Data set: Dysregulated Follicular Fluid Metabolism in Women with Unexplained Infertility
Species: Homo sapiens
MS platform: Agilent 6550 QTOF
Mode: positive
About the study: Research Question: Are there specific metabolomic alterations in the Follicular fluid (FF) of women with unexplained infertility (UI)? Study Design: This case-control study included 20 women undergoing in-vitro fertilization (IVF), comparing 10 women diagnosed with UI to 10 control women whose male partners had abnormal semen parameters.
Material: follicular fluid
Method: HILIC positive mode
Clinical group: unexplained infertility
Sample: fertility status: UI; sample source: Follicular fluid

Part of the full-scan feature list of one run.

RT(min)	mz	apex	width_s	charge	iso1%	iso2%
12.85	267.1257	1.3e3	57	-	-	-
12.85	185.0702	1.3e3	40	-	-	-
12.95	136.0596	2.5e3	35	-	-	-
12.95	326.1243	1.9e3	29	-	-	-
12.95	736.7156	1.1e3	21	-	-	-
13.01	510.1492	4.7e3	27	-	-	-
13.01	260.1203	4.2e3	18	-	-	-
13.01	408.1193	2.5e3	26	-	-	-
13.01	214.0695	2.2e3	38	-	-	-
13.01	583.2498	2.0e3	66	-	-	-
13.01	251.0993	1.9e3	44	-	-	-
13.01	172.1501	1.8e3	251	-	-	-
13.01	349.0821	1.7e3	23	-	-	-
13.01	248.0582	1.6e3	35	-	-	-
13.09	351.1088	6.6e3	35	-	-	-
13.09	418.0756	5.9e3	97	-	-	-
13.09	232.0792	5.3e3	31	-	-	-
13.09	233.0822	2.3e3	62	-	-	-
13.09	366.1088	2.2e3	23	-	-	-
13.09	408.1963	1.9e3	275	-	-	-
13.09	261.0567	1.6e3	97	-	-	-
13.09	305.1148	1.4e3	118	-	-	-
13.15	106.0488	8.8e3	22	-	-	-
13.15	250.0877	8.8e3	17	-	-	-
13.15	494.2598	7.2e3	403	-	-	-
13.15	100.0383	6.2e3	35	-	-	-
13.15	430.8577	3.7e3	278	3	45	-
13.15	356.1670	2.5e3	391	-	-	-
13.15	179.0515	2.0e3	123	-	-	-
13.15	313.1400	1.7e3	343	-	-	-
13.15	216.0911	1.7e3	26	-	-	-
13.15	333.1796	1.5e3	113	-	-	-
13.15	336.8912	1.4e3	69	-	-	-
13.15	417.2123	1.3e3	351	-	-	-
13.15	449.2413	1.3e3	205	-	-	-
13.15	378.1651	1.2e3	52	-	-	-
13.15	188.1734	1.2e3	144	-	-	-
13.24	133.0593	9.4e3	20	-	-	-
13.24	451.2193	5.6e3	52	-	-	-
13.24	259.0900	5.2e3	20	-	-	-
13.24	254.1031	4.2e3	390	-	-	-
13.24	426.2180	4.1e3	235	-	-	-
13.24	257.0216	3.8e3	77	-	-	-
13.24	585.2646	3.6e3	44	-	-	-
13.24	259.1075	3.5e3	65	-	-	-
13.24	492.2445	3.3e3	407	-	-	-
13.24	414.1574	2.6e3	17	-	-	-
13.24	327.1700	2.6e3	71	-	-	-
13.24	219.0838	2.5e3	74	-	-	-
13.24	211.0696	2.4e3	30	-	-	-
13.24	417.1761	2.4e3	80	-	-	-
13.24	523.2861	2.3e3	299	-	-	-
13.24	553.2960	2.1e3	80	-	-	-
13.24	453.2410	1.8e3	321	-	-	-
13.24	535.2865	1.8e3	256	-	-	-
13.24	401.1818	1.8e3	261	-	-	-
13.24	584.2557	1.7e3	41	-	-	-
13.24	511.2823	1.6e3	205	-	-	-
13.24	522.2576	1.6e3	30	-	-	-
13.24	624.3320	1.5e3	31	-	-	-
13.24	466.2311	1.3e3	26	-	-	-
13.24	506.2614	1.3e3	219	-	-	-
13.24	293.0441	1.3e3	62	-	-	-
13.24	231.0776	1.3e3	153	-	-	-
13.24	567.2765	1.3e3	39	-	-	-
13.24	521.2724	1.3e3	52	-	-	-
13.24	427.2118	1.2e3	56	-	-	-
13.24	115.0195	1.2e3	40	-	-	-
13.24	434.2092	1.2e3	239	-	-	-
13.24	377.1844	1.0e3	52	-	-	-
13.29	266.1048	7.9e3	296	1	18	-
13.29	322.1759	7.7e3	386	-	-	-
13.29	409.2077	7.4e3	52	1	25	-
13.29	315.0246	7.3e3	67	-	-	-
13.29	437.2024	6.6e3	52	1	28	-
13.29	233.1110	6.2e3	23	-	-	-
13.29	455.1144	6.0e3	30	1	35	-
13.29	330.1451	5.9e3	80	1	21	-
13.29	270.0979	5.8e3	97	-	-	-
13.29	169.0335	5.6e3	30	-	-	-
13.29	338.1692	4.7e3	304	-	-	-
13.29	480.2445	4.5e3	167	1	29	-
13.29	419.1919	4.2e3	416	1	36	-
13.29	393.2122	4.0e3	399	-	-	-
13.29	452.2489	3.9e3	312	-	-	-
13.29	406.1526	3.6e3	56	-	-	-
13.29	344.1642	3.6e3	407	-	-	-
13.29	482.2598	3.4e3	399	1	40	-
13.29	335.0955	3.3e3	30	-	-	-
13.29	539.2819	3.3e3	52	1	34	-
13.29	598.9582	2.8e3	30	-	-	-
13.29	454.2632	2.2e3	56	-	-	-
13.29	537.3011	2.2e3	105	-	-	-
13.29	138.0261	2.1e3	105	-	-	-
13.29	551.2813	2.1e3	44	-	-	-
13.29	381.2139	2.1e3	209	-	-	-
13.29	267.1336	2.0e3	44	-	-	-
13.29	383.2293	2.0e3	276	-	-	-
13.29	438.2390	2.0e3	335	-	-	-
13.29	340.1515	1.8e3	326	-	-	-
